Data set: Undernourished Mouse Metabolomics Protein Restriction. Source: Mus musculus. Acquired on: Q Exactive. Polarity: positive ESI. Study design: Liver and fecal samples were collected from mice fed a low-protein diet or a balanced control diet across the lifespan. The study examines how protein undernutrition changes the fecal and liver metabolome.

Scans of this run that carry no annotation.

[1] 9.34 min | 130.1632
57.072 9
59.062 4
60.046 1
70.067 1
71.063 1
72.083 11
74.026 1
74.099 10
84.083 1
85.079 6
86.099 1
87.007 2
87.094 1
88.115 46
112.054 2
113.074 2
113.111 2
130.163 100

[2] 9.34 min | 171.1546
55.056 18
59.062 4
72.047 79
72.083 7
83.088 26
89.074 82
100.115 45
110.074 7
113.111 16
115.846 4
154.139 13
171.154 100

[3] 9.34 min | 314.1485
184.118 11
212.113 18
268.105 100
286.117 11

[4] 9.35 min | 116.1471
57.072 1
58.067 1
70.067 3
71.088 1
72.083 4
74.099 48
81.072 2
98.099 15
116.147 100

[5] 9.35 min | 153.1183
59.062 4
68.052 8
69.047 6
70.067 23
71.063 10
72.083 3
83.063 2
84.058 2
85.079 16
95.063 23
109.079 5
110.075 37
111.070 2
111.083 18
111.095 30
112.054 2
112.090 100
126.106 4
136.091 25
153.118 68

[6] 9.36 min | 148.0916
66.036 36
67.031 21
80.052 8
105.073 8
107.064 100
108.072 5
123.968 4
124.972 4
125.075 4
148.091 71

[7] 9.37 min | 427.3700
55.056 8
57.072 5
69.072 26
81.073 6
83.088 8
95.088 7
97.104 4
107.089 3
109.105 5
111.120 2
137.100 6
149.101 7
163.116 5
165.096 100
175.117 3
177.096 5
191.112 5
203.113 4
205.128 7
219.146 3
231.145 2
427.368 12

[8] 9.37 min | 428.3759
67.056 3
69.072 8
81.072 2
109.105 4
119.089 2
121.068 5
136.093 9
137.100 9
164.088 24
165.096 100
166.100 11
191.112 2
205.128 7
428.377 53

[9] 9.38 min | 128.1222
59.062 7
70.067 45
85.079 31
111.095 100
128.122 14

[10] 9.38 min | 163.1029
54.036 65
81.047 68
82.055 67
95.063 10
97.079 3
121.080 2
122.075 100
123.083 39
136.091 16
140.086 7
163.103 45

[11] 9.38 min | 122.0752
54.036 15
56.051 1
64.020 1
68.051 2
80.052 1
81.047 36
82.051 1
82.055 7
95.063 9
104.074 1
105.048 2
105.073 1
122.075 100

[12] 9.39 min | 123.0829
81.047 6
82.055 100
83.063 6
95.063 2
96.071 4
107.064 2
123.084 13

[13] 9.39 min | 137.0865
54.036 3
55.031 37
55.044 8
56.039 5
59.062 16
67.031 4
68.051 6
69.047 28
79.032 16
81.047 5
83.063 14
95.063 16
96.059 100
97.066 18
97.080 2
108.059 7
109.080 3
110.075 30
110.083 6
114.070 4
120.059 8
137.086 79

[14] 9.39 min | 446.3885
67.056 2
69.072 2
109.105 3
121.069 6
136.093 10
137.100 10
164.088 29
165.096 89
205.129 7
428.377 100

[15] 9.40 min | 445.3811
55.056 12
57.072 8
67.056 4
69.072 29
71.088 4
81.072 9
83.088 13
95.089 7
97.104 6
107.089 4
109.105 5
111.120 4
137.100 8
149.101 12
163.117 8
165.096 100
177.097 6
191.113 8
203.113 7
205.129 14
345.288 3
427.370 25

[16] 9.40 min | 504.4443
59.062 100
67.075 2
136.093 3
164.088 23
165.096 43
205.129 6
252.024 2
428.378 79
429.084 2
446.388 6

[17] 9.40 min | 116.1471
55.056 1
57.072 1
58.067 1
70.067 2
71.088 1
72.083 3
74.099 47
81.072 2
98.099 16
100.115 1
116.147 100

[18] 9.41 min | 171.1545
55.056 21
59.063 8
60.058 6
70.067 5
72.047 100
72.083 7
83.050 4
83.088 20
85.079 5
86.074 5
89.074 86
94.133 5
100.115 50
110.074 7
111.095 11
113.111 29
154.139 24
171.154 91

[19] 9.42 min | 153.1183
54.036 6
56.052 6
58.067 4
59.062 8
68.052 13
69.047 11
70.067 51
71.063 19
83.063 5
85.079 25
89.005 6
95.063 46
97.079 4
98.074 4
109.079 7
110.075 49
111.083 23
111.095 25
112.090 100
126.106 5
136.091 29
153.118 60

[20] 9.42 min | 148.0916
64.929 2
66.036 27
67.031 15
80.052 4
105.073 2
107.064 72
108.071 5
121.080 3
122.075 2
123.968 2
124.972 2
125.075 4
148.091 100

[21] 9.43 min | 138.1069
54.036 5
56.051 91
58.067 3
68.052 6
69.047 6
70.067 8
80.052 6
81.047 5
82.068 6
83.063 10
93.048 3
94.068 5
95.063 17
96.059 16
97.043 9
97.079 31
98.074 3
108.059 3
111.059 4
111.095 5
121.080 18
138.107 100

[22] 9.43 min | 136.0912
53.049 2
54.036 7
55.031 2
55.044 2
68.052 19
69.047 3
81.047 2
82.067 2
83.063 4
91.057 15
93.048 2
94.068 2
95.063 63
96.058 8
96.071 25
107.064 4
108.060 2
109.079 54
119.064 4
136.091 100

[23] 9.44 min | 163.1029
54.036 100
68.052 3
81.047 79
82.055 78
95.063 13
97.079 5
122.075 94
123.083 31
136.091 17
140.086 6
163.103 40

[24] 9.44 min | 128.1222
58.067 3
59.062 10
70.067 83
85.079 28
86.063 2
111.095 100
128.122 11

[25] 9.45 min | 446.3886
69.072 3
109.105 4
121.069 7
136.093 12
137.100 10
164.088 33
165.096 100
166.100 3
205.129 8
428.377 46
446.389 54

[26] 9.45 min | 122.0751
54.036 14
64.020 1
68.052 3
80.052 1
81.047 39
82.051 1
82.055 8
95.063 9
104.074 1
105.048 2
105.073 1
122.075 100

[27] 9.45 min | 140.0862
56.051 8
57.047 5
58.031 20
58.067 30
68.052 4
69.072 4
70.067 8
71.063 9
72.083 4
81.047 7
82.068 6
83.063 11
95.063 7
97.079 8
98.074 100
99.058 13
99.095 6
108.072 5
116.975 6
122.075 39
123.096 9
140.086 29

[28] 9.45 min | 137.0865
54.036 4
55.031 39
55.044 10
56.039 6
56.051 6
59.062 17
67.031 9
68.052 8
69.047 28
79.032 26
81.047 7
83.063 11
95.063 16
96.059 100
97.067 27
98.074 4
108.059 4
110.075 32
110.083 10
114.070 4
120.059 8
137.086 94

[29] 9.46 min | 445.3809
55.056 10
57.072 6
67.056 3
69.072 15
71.088 2
81.072 7
83.088 10
95.088 5
97.104 4
109.104 5
111.120 3
123.120 2
137.101 6
149.101 7
163.116 6
165.096 100
177.096 5
191.113 6
203.113 5
205.129 10
427.370 16
445.380 12

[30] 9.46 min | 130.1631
55.056 2
57.072 10
59.062 7
60.046 1
70.067 2
72.046 1
72.083 18
74.026 1
74.099 10
84.083 1
85.079 9
86.099 2
87.007 2
87.094 2
88.115 50
96.084 1
112.054 4
113.074 2
113.111 1
130.163 100

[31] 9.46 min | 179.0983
56.015 10
56.051 4
68.052 22
69.047 6
70.067 3
83.063 4
95.063 50
96.058 7
97.043 5
97.079 4
109.079 4
110.075 7
111.095 3
120.059 10
124.091 4
136.091 5
137.086 100
138.070 3
138.107 5
161.087 4
162.107 3
179.099 13

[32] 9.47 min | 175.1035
53.028 5
66.036 7
67.044 5
68.052 8
82.055 82
83.063 10
93.047 14
94.043 6
94.056 29
95.063 35
96.071 6
97.079 12
108.059 6
108.072 11
120.059 14
134.075 68
135.071 15
135.083 100
136.078 6
148.091 5
161.087 18
175.103 26

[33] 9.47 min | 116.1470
56.051 1
58.067 1
70.067 3
72.083 3
74.099 48
75.058 1
81.073 2
98.099 19
116.147 100

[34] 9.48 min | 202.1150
67.031 2
68.052 4
79.031 12
81.047 2
93.048 13
95.063 4
96.047 3
108.059 2
119.064 4
120.059 30
121.067 8
134.076 7
161.087 100
162.095 4
175.103 2
179.098 11
202.115 24

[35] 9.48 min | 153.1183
58.067 3
59.062 5
68.052 7
69.047 7
70.067 28
71.063 11
72.083 4
83.063 2
85.079 18
95.063 21
97.079 3
109.079 5
110.075 38
111.083 18
111.095 26
112.054 3
112.090 100
126.106 5
136.091 25
153.118 68

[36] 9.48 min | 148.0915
64.929 3
66.023 3
66.036 22
67.031 17
79.068 1
80.052 2
105.073 6
107.064 61
108.072 3
121.080 4
122.075 3
123.969 4
124.972 3
125.075 4
145.115 1
148.091 100

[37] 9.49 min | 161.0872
52.020 3
54.036 3
66.036 8
67.031 12
68.052 21
79.032 44
81.047 6
93.048 41
98.027 4
107.064 4
108.060 3
120.059 100
121.067 78
122.075 6
134.075 15
138.070 7
161.087 68

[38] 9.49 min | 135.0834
54.036 6
67.031 4
67.044 6
68.052 4
76.880 3
84.984 3
93.048 31
94.055 40
95.063 39
108.059 4
108.072 35
109.079 5
120.059 8
135.083 100

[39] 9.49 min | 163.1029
54.036 67
81.047 64
82.055 61
95.063 8
97.079 3
122.075 100
123.083 41
136.091 19
140.086 8
163.103 54

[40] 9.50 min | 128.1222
58.067 2
59.062 9
70.067 44
85.079 32
86.063 2
111.095 100
128.122 16

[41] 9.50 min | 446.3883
67.056 4
69.072 5
83.088 3
95.088 2
109.105 4
121.069 8
136.092 11
137.100 11
149.101 3
164.088 31
165.096 100
166.100 4
177.096 2
203.113 3
205.129 6
271.746 2
388.912 2
428.377 46
446.388 25

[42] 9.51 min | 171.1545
55.056 21
59.062 7
60.058 6
72.047 93
72.083 11
83.088 25
85.079 6
89.074 75
100.115 50
111.095 10
113.111 12
154.138 7
171.154 100

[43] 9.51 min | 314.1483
184.118 9
212.113 15
268.105 100
286.117 14
314.148 2

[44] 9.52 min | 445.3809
55.056 11
57.072 7
69.072 25
69.091 5
74.038 5
83.088 13
87.116 6
137.101 9
149.101 7
165.096 100
177.097 6
178.005 5
182.074 5
196.217 7
205.128 11
427.372 13

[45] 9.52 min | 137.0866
54.036 5
55.031 46
55.044 7
56.039 7
56.051 8
59.062 14
67.031 9
68.052 11
69.047 40
70.067 5
79.032 31
81.047 6
83.063 14
92.060 4
95.063 25
96.059 100
97.066 26
109.080 5
110.075 30
110.082 7
120.059 8
137.086 67

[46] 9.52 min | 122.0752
54.036 10
56.051 2
57.035 1
68.052 1
81.047 29
82.055 8
89.918 1
95.063 9
104.074 3
105.073 2
122.075 100

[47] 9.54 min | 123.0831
54.036 3
81.047 6
82.055 100
83.063 7
95.063 2
96.071 4
123.084 9

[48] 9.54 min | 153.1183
54.036 4
58.067 3
59.063 6
68.052 13
69.047 9
70.042 3
70.067 34
71.063 13
72.083 4
83.063 3
85.079 20
95.063 27
96.058 2
97.079 3
109.080 5
110.075 39
111.083 21
111.095 30
112.090 100
126.106 4
136.091 27
153.118 57

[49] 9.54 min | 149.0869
67.031 100
81.047 2
107.064 4
108.060 5
108.072 14
109.079 3
122.075 10
149.087 11

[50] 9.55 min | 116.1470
55.056 1
57.072 1
58.067 1
60.046 1
70.067 3
71.088 2
72.083 4
74.099 46
81.072 2
98.100 20
100.115 1
116.147 100

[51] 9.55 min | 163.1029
54.036 96
68.052 2
81.047 73
82.055 68
95.063 11
97.079 5
121.080 2
122.075 100
123.083 35
136.091 18
140.087 7
163.103 55

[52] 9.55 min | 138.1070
54.036 4
56.052 84
68.052 4
69.047 5
70.031 4
70.067 9
80.039 3
80.052 7
81.047 7
82.068 5
83.063 8
94.068 6
95.063 19
96.059 16
96.084 3
97.043 11
97.067 4
97.079 33
111.059 3
111.095 5
121.080 21
138.107 100

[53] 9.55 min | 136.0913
54.036 8
55.031 4
55.044 2
56.052 2
68.039 2
68.052 17
69.047 2
81.047 3
82.068 2
83.063 4
91.057 13
93.048 2
94.068 1
95.063 58
96.059 9
96.071 22
107.064 2
108.059 3
109.080 48
110.075 2
119.064 3
136.091 100

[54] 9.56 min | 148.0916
64.929 3
66.036 43
67.031 18
80.052 5
105.073 7
107.064 100
108.072 6
121.080 4
123.968 4
124.972 4
125.075 4
148.091 81

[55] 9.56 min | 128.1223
58.067 2
59.062 8
70.067 47
85.079 30
86.063 2
111.095 100
128.122 16

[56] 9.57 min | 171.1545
55.056 20
59.062 10
60.058 7
72.047 100
72.083 11
83.088 24
88.911 5
89.074 80
100.115 60
111.095 9
112.079 7
113.111 14
128.147 7
154.139 18
171.154 95

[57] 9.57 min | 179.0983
56.015 17
56.052 5
68.052 23
69.047 8
81.047 4
83.063 5
95.063 55
96.059 4
97.043 14
97.079 4
110.075 10
120.059 11
121.080 4
122.075 4
124.090 4
136.091 8
137.086 100
138.070 4
138.107 10
161.087 5
162.108 7
179.098 23

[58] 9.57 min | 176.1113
67.044 8
68.052 11
81.047 8
82.055 83
83.063 20
86.026 6
93.048 21
93.076 5
94.055 54
95.063 57
97.079 7
107.064 6
108.059 6
108.071 16
120.059 21
134.075 92
135.083 100
136.079 9
148.092 6
149.085 6
161.087 11
176.111 51

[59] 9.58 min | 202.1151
53.948 2
79.031 4
93.047 5
120.059 17
121.067 4
124.972 2
150.107 3
161.087 100
162.094 2
179.098 10
202.115 33

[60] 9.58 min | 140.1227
56.051 5
57.047 4
58.031 15
58.067 23
68.052 3
69.072 3
70.067 7
71.063 9
72.083 4
81.047 6
82.068 6
83.063 6
95.063 5
97.079 7
98.074 100
99.058 14
99.078 4
99.095 5
116.975 3
122.075 41
123.095 6
140.122 15
